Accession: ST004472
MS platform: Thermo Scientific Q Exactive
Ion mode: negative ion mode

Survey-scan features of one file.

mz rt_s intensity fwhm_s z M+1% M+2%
140.963 938 2.1e6 5 - - -
141.070 939 2.0e6 10 - - -
140.963 942 1.7e6 4 - - -
140.963 945 1.5e6 5 - - -
281.107 948 1.2e6 17 1 13 -
263.097 949 1.4e6 15 1 13 -
141.071 951 1.2e6 5 1 4 -
141.069 954 1.1e6 1 - - -
505.987 967 1.1e6 57 - - -
133.014 973 5.9e6 73 1 5 -
216.928 978 1.0e6 49 - - -
75.008 978 1.7e6 162 - - -
121.029 979 2.1e6 168 - - -
96.969 980 3.4e7 98 - - -
191.019 982 3.2e7 58 1 7 -
78.959 982 1.1e7 101 - - -
111.009 984 2.4e6 57 - - -
194.946 985 2.2e6 44 - - -
131.082 1008 5.3e6 44 - - -
178.972 1012 1.3e6 29 - - -
173.104 1039 1.2e6 31 - - -
145.098 1043 2.1e7 29 1 7 -
155.001 1043 4.4e6 165 - - -
94.980 1052 2.3e6 156 - - -
201.025 1075 1.5e6 137 - - -
192.023 1076 2.0e6 23 - - -
174.947 1076 1.1e6 111 - - -
191.019 1077 2.7e7 23 - - -
